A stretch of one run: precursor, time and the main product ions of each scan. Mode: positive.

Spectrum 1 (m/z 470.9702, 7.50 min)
above 50% of base peak: m/z 172.1128 116.0523
15-50%: m/z 232.2188 184.0883 439.2711 240.9800 469.3953 217.0996 450.2637 467.2418 469.2994 244.8388 466.4290 328.7567
4-15%: m/z 464.2309 210.9026 381.6579

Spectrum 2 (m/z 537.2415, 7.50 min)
above 50% of base peak: m/z 194.1348 397.2739 184.8922 370.2177 450.2933 523.2613 532.6543 370.0520 535.3218 374.4102 535.0823 248.8977 282.2763 125.0996 369.2074 529.8973 532.9358 318.7054 318.8937 330.7699 373.9444 491.5998 401.3663 533.5090 270.8610 371.2200 373.8712 422.9244 509.3241 233.0749 284.3329 375.8287 412.4062 535.7225

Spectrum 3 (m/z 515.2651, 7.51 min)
above 50% of base peak: m/z 143.0157
15-50%: m/z 105.0019 115.0206 133.0311 134.0332
4-15%: m/z 283.2700 144.0149 158.8794 172.8849 117.0376 145.0096 161.0265 102.0062 113.1326 311.3192 158.9697 301.2049 172.8640 512.2613 259.1237 471.3377 287.0105 399.2598 513.4286 357.3374

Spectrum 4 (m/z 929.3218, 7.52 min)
above 50% of base peak: m/z 415.1850 537.3937
15-50%: m/z 417.1797 538.3975 416.1957 173.1205 323.1149 513.7173 216.9191 330.2778 134.1392 329.2441 759.4792 172.1176
4-15%: m/z 125.8462 300.1538 414.9605 116.0513 145.9602 453.8733 819.5287 146.1190 165.9274 397.4127 128.1409 419.1428 369.8874 859.5584 225.7768 539.3891 632.0248 285.8451 345.1519 333.8647 413.1858 301.1427

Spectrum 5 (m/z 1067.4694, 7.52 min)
above 50% of base peak: m/z 553.3660
15-50%: m/z 555.3674 537.3953 554.3723 487.2365 538.3897 439.8720 642.0261 551.3897 537.4374 353.1623 356.0706 695.6854 618.4539 424.8380 520.4424 544.8962 553.2612 324.1109 728.5320 404.2223 360.0287 926.7044 312.8381 291.0301 366.3133 552.7453 595.1964 558.3818 226.9566 332.8000 577.1418 301.2153 552.4063 555.4229 800.9417

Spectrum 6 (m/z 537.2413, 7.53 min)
above 50% of base peak: m/z 369.2025 370.2134 124.1087 525.9688
15-50%: m/z 506.8206 155.0741 337.3867 445.2772 370.7719 421.0639 535.3629 436.5056 535.3030 148.8161 432.2952 529.0269 448.9342 345.1221 438.9415 457.3141 200.7906 222.9090 361.4006 535.3979 404.1940 369.0494 385.1769 444.4628 528.6241 531.7725

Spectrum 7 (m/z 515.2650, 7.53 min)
above 50% of base peak: m/z 143.0157
15-50%: m/z 115.0199 144.0218
4-15%: m/z 133.0335 105.0063 142.1739 481.3017 133.0120 372.1721 387.2773 373.3286 161.0267 184.8884 269.2354 329.2115 142.9462 116.0256 104.9783 431.3233 346.2581 176.9039

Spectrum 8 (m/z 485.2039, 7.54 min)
above 50% of base peak: m/z 172.1216 123.0798 443.3348 261.8862 439.3585 373.2517 184.8911 482.4726 440.3561 279.9634

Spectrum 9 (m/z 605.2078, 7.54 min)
above 50% of base peak: m/z 537.3941 538.3964
15-50%: m/z 229.0150 385.1808 603.4283 583.8692 369.2138 295.9842 471.3245 143.0676 149.1319 307.8069 330.1655 493.6581 129.9858 539.3947 229.9979 371.2588 502.6667 329.2584 383.3939 603.3819 180.9933 320.1778 508.6548 200.9514 268.8436 163.0760 415.2157 535.3399 553.3279 603.3924
4-15%: m/z 372.1721 540.3988 315.1550 478.0282

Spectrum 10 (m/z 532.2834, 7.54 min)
above 50% of base peak: m/z 143.0148
15-50%: m/z 115.0230 161.0213 105.0007 116.0191 145.0143 431.2985 529.4210 530.3873 530.4240 173.0812 436.2893 529.3622 530.3575 107.9642 213.0599 358.7871 463.1764 530.4606 342.2552 529.5488 179.2224
4-15%: m/z 488.2472 493.3795 189.9206 238.1736

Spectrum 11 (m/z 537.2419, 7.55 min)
above 50% of base peak: m/z 369.2045 370.2153 383.7133 474.1891 126.1368 145.0119 268.8435 208.2589 332.6944 358.2255 495.5169
15-50%: m/z 471.1342 497.1841 513.0494 531.9650 371.9224 459.1928 487.3239 174.9872 312.9962 510.1010 102.0523 121.0108 198.9560 303.0069 219.1128 263.9708 427.2572 441.8984 493.2556 507.6720 534.3337 182.9396 206.2218 217.2402 253.2273

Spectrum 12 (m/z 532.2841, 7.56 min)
above 50% of base peak: m/z 143.0140 529.3819
15-50%: m/z 241.1869 488.3438 193.0740 275.9054 211.0080 482.3675 106.0024 425.3669 413.2955 221.0793 487.3239 289.1824 395.0195 528.1847 418.2709 530.3987 212.9959 243.1288 398.2936 530.3505 218.9832
4-15%: m/z 237.2192 145.0095 530.2084

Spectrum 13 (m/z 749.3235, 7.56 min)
above 50% of base peak: m/z 131.0430 237.1150 538.3879 219.1334 254.0546 747.4598 267.2664 360.3494 425.0263 439.1414 507.1699 249.9977 678.4124 539.3904 680.4720 723.4905 242.8434 506.3456 284.6851 537.4001 703.5020 719.3583 158.9721 237.1364 715.5094 325.2654 346.7989 701.3182 638.6613
15-50%: m/z 184.8911 230.9345 219.7614 405.0586 518.2604 590.9839 677.9719

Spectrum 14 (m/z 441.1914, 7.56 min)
above 50% of base peak: m/z 291.1487 419.2851 373.2247 188.0245 270.0588 395.3044 439.2416 351.1936 204.0924 374.2982 365.1445 174.0014
15-50%: m/z 367.1439 422.9077

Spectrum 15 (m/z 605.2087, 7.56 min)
above 50% of base peak: m/z 537.3922 538.3983
15-50%: m/z 603.4005 166.9877 535.4917 109.1004 199.0038 132.9913 517.3591 99.8925 129.9880 369.2447 182.9800 194.9980 230.9903 341.2948 452.8178 214.9961 540.4310 602.4771
4-15%: m/z 223.9948 265.0811 449.0858 251.2612 591.5792 249.9033 342.2514 483.3471 540.3801 210.9906 539.3942 538.6178 518.3600 549.1969 296.8990 151.0606

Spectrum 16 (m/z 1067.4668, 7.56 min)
above 50% of base peak: m/z 553.3621
15-50%: m/z 554.3707 537.3918 555.3612 538.4078 554.2589 216.9206 551.4094
4-15%: m/z 200.8611 313.1864 552.2281 271.0507 132.9821 320.8868 479.5696 542.5243 236.9220 654.5165 281.0633 453.2668 262.9210 456.7820 313.6585 784.3330 533.9131 539.4027 770.8857 320.8583 569.1176 417.1848 437.2078 553.6180 477.2016 353.9553 402.9384 1025.7183

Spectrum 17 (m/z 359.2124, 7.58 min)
above 50% of base peak: m/z 141.1695 286.2825 96.0961 109.1046 345.1035 158.9621 111.1136 259.0018
15-50%: m/z 341.2029 343.6926 137.1152 240.2390

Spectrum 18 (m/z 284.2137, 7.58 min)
above 50% of base peak: m/z 97.0643 102.0885 224.1319 242.2576 117.1107 242.0841

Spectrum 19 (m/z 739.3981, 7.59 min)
above 50% of base peak: m/z 381.2982 737.5065
15-50%: m/z 382.3030 281.0333 225.0476 736.4928 736.9574 269.2549 537.3849 385.2352 652.0088 263.8254 222.1459 158.9644 516.3864 538.3834 538.4203 184.9804 252.8822 487.3108 226.9565 312.2960 397.2220 243.9332 381.2029 387.2263 641.5264 296.9643 256.9847 501.3956 577.3661 604.3203
4-15%: m/z 737.6329 299.8660 579.5585 128.9554

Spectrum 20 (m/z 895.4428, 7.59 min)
above 50% of base peak: m/z 537.3934
15-50%: m/z 538.3966 539.4016
4-15%: m/z 243.9319 335.8712 255.0135 226.9487 158.9656 265.0941 420.8719 565.1459 192.0246 271.1458 458.7792 181.0468 369.2085 264.9254 153.8942 221.1178 379.2026 380.2670 385.2321 541.4062 891.6351 175.9522 536.0308 386.2282 450.4493 541.5717 188.0218 444.4039 456.4886 537.6708 538.5450 173.1125 351.0967

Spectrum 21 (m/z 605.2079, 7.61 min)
above 50% of base peak: m/z 537.3964
15-50%: m/z 538.3905 539.3966 182.9748 281.1069 586.6477 603.4420 181.0041 198.0533 369.2294 602.5510 194.9899 324.3941 268.0938
4-15%: m/z 496.3063 230.9982 465.1663 601.4962 129.9904 164.9856 494.3219 358.9683 540.4223 602.3751 240.1312 267.0454 214.9992 505.3389 515.2477 174.1276 216.8504 273.1752 312.2963 541.0702 123.0623 179.0014

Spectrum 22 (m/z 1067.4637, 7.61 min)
above 50% of base peak: m/z 553.3698
15-50%: m/z 555.3774 554.3759 226.9547 537.3947 553.2427
4-15%: m/z 223.0696 158.9672 539.3938 283.0490 347.1997 329.1503 249.1176 314.1728 551.2418 428.2662 551.4526 711.7884 556.3553 719.8235 734.7822 788.8496 485.2704 538.4215 373.8482 539.1507 551.3920 989.6084 421.6934 552.4111 556.3815 557.5075 484.0699 524.8150 592.8173 388.8497

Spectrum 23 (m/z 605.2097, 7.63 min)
above 50% of base peak: m/z 537.3942
15-50%: m/z 538.4016 540.3834
4-15%: m/z 539.4047 194.9941 603.4816 178.9928 164.9904 296.2891 369.2101 225.0327 536.8515 169.0465 221.0912 537.3122 158.9646 473.4225 603.4270 371.1592 602.4530 236.9160 231.8944 537.4604 418.3811 431.5094 476.2893 399.2159 568.3823 212.9815 283.0355 341.1810 448.1082 462.2946 535.3262 603.5380 428.2331

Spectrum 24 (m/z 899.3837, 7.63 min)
above 50% of base peak: m/z 537.3927 538.3961
15-50%: m/z 539.3828 385.2350
4-15%: m/z 385.1809 538.4655 897.5704 218.9951 541.7554 265.0294 384.1230 383.2264 383.1758 303.8947 382.2413 479.8228 832.5993 197.2306 216.9266 465.6728 537.4795 596.3865 242.8466 320.8727 882.7316 541.7924 554.7382 274.3210 381.9968 519.3915 288.9660 537.2067 540.8386 468.1972 499.9040 895.6158

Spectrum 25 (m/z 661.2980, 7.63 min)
above 50% of base peak: m/z 280.2632 629.3861 233.9995 331.0920 240.1342 655.1739 258.8867 247.0329 301.2083 561.3580 383.1368 659.4550 173.1283 252.8823 477.1497 637.4249 253.8835 275.0368 320.8692 555.4744 642.3336 549.3652
15-50%: m/z 420.3007 551.3075 600.5688 590.0364 312.1238 590.4280 654.9243 644.3983 656.8204 382.9148 576.4820 652.4564

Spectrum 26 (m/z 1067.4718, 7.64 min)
above 50% of base peak: m/z 553.3652
15-50%: m/z 313.1783 554.2568 537.4442 554.3730 514.4798 296.8718 552.2565 554.5741
4-15%: m/z 313.8456 555.3683 265.9699 537.3950 460.3538 407.8596 989.6706 397.1825 446.7863 243.9365 356.8296 465.2305 413.2634 453.1739 555.4462 557.1972 698.3597 553.2532 554.2086 556.3697 477.2019 223.9920 313.1408 538.4159 555.2164 507.1389 1006.0922

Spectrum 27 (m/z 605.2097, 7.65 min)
above 50% of base peak: m/z 537.3915 538.3870
15-50%: m/z 539.3945 603.4711 288.1611
4-15%: m/z 463.1033 571.4131 603.4041 561.3104 283.0822 291.1996 534.7872 539.3534 569.8917 354.2512 207.0286 298.1039 362.2144 506.0455 540.0053 455.8594 536.6436 540.3766 254.0641 602.5698 331.1280 536.2426 193.0850 179.9958 541.6068 360.0887 369.2022 450.1239 501.3643 602.4770 477.2972

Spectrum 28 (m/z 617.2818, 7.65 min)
above 50% of base peak: m/z 242.9574 578.3367 409.1376 579.3179 240.9584
15-50%: m/z 329.1115 452.3223 537.4277 261.0300 577.3324 222.9594 411.1562 445.4743 410.1536 612.2623 301.2184 220.9816 162.9337 168.9404 205.1229 226.9558 421.2557 142.0339 162.1395 215.0953 216.9750 198.9363 218.9953 327.1094 331.1425 360.0887 530.2266 242.8806 504.2204 561.3622 142.9271

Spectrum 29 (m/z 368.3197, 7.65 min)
above 50% of base peak: m/z 224.9400 362.1844 195.8465 322.9047
15-50%: m/z 324.8492 105.0456

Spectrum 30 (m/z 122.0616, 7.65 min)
above 50% of base peak: m/z 107.0706
15-50%: m/z 106.0632

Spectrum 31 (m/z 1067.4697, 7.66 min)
above 50% of base peak: m/z 553.3680 554.3790
15-50%: m/z 538.3909 555.3726 556.3887 537.3878 554.4266 551.3961 144.9280 143.0128 120.9517 544.8817 353.1283 347.8560 764.5659 403.2661 346.2135 499.1653 903.5483 603.6060
4-15%: m/z 386.7407 417.8273 1047.9492 122.1344 374.8875 541.4261 485.2348 266.9573 552.6490 576.3287 485.3575 554.2550 226.9547 283.7087 387.1283 429.2383

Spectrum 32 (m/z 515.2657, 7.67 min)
above 50% of base peak: m/z 143.0156
15-50%: m/z 115.0211 105.0016 133.0343
4-15%: m/z 161.0275 144.0197 105.0157 105.9991 315.0771 99.0647 106.9965 135.0268 318.8223 513.3630 513.4102 117.0159 164.0228 116.0277 145.0167 142.1644 329.2009

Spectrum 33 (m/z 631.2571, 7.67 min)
above 50% of base peak: m/z 629.4362 124.0909 185.9236 619.8797 628.8978 226.9505
15-50%: m/z 318.3854 628.6215 264.1325 185.8856 329.0989 629.3902 563.3493 103.9429 149.0444 197.9691 495.3929 556.0840 508.3315 575.4213 496.3014 397.1347 629.1456 356.0440 423.0509 563.3965 629.4801 603.4496 320.8654 615.4527 174.1799 626.4926 622.9209 346.7915 629.7248

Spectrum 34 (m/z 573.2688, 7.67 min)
above 50% of base peak: m/z 409.1459 214.0924 539.3073 163.9769 295.2142 423.1369 548.5115 541.2878 122.1124 371.1513 168.9430
15-50%: m/z 180.0947 372.1583 519.4028 571.3419 450.8976 554.3301 232.9441 240.9613 488.3086 495.3618 504.7838 200.1087 570.5905 324.2110 487.3635

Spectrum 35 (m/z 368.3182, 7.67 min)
above 50% of base peak: m/z 129.9812 208.1699 184.8911 244.0140 284.2957 341.8318 271.1753 333.3009 366.1492 131.0818 320.1350 291.3287 324.3257 354.2250
15-50%: m/z 214.8648

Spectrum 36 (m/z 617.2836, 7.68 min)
above 50% of base peak: m/z 240.9556 242.9582 577.3378 579.3232
15-50%: m/z 411.1432 329.1086 180.9423 615.3688 186.9518 216.9822 170.9369 615.4182 164.9340 409.1521 162.9368 241.9541 543.3080 572.4175 128.9508 194.9480 223.9471 412.1432 230.9919 331.1063 133.0235 168.9383 273.0466 316.0175 578.3315 577.5190 595.7107 174.9425 182.9366 275.0234 615.5762 192.0825

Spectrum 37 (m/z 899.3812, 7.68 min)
above 50% of base peak: m/z 537.3925 538.3946
15-50%: m/z 539.3893 385.1848
4-15%: m/z 561.0605 386.1695 579.3476 385.2402 390.9085 388.8493 304.9675 123.9358 383.1599 529.0541 538.1755 615.8132 166.0939 338.8614 387.2889 420.2637 540.4130 440.3268 537.6216 265.9697 279.0915 382.4435 531.4648 335.0910 541.1298 388.1785 542.3991 564.3417 199.0739 381.2884 871.5612 894.8658

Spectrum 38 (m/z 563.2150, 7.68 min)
above 50% of base peak: m/z 561.3796 267.2729 320.8761 146.1838 532.3553
15-50%: m/z 421.3701 559.5201 461.3234 498.7030 226.9504 327.2642 232.8864 139.0704 559.3412 253.1513 357.1377 560.4079 561.5981 560.0145 560.3536 316.1945 316.0352 236.9281
4-15%: m/z 210.0666 429.3331

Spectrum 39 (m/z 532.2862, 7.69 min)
above 50% of base peak: m/z 529.4059 143.0172 530.4123 115.0214
15-50%: m/z 173.0707 145.0096 527.3483 133.0327 455.7534 147.0177 231.1705 466.3343 185.1131 529.8787 140.1474 157.1481 386.2518 184.8884 340.3029 352.2650 405.9365 497.8235 501.3964 529.0590 529.3062 342.2516 441.2838 530.1261
4-15%: m/z 523.1609 250.1646

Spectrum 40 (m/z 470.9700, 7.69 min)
above 50% of base peak: m/z 172.1174 116.0498
15-50%: m/z 172.0171 173.1212 300.9734 128.9690 129.1453 155.9428 208.0753 219.0776 109.0984 160.9427 385.2980 309.1352 427.2451 231.0737 320.2277 236.0406 251.0594 268.0317 288.0363 308.1911 204.0896 468.3694 469.2960
4-15%: m/z 469.2571 233.0140 170.0779 402.2598 257.9716 451.3496 307.1054

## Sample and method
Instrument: maXis
Run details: method: Bruker maXis qTOF, positive ESI, C18 reversed phase LC-MS/MS; material: natural product library compound MLS001158712; run type: standard
Data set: NIH Natural Products Library
Accession: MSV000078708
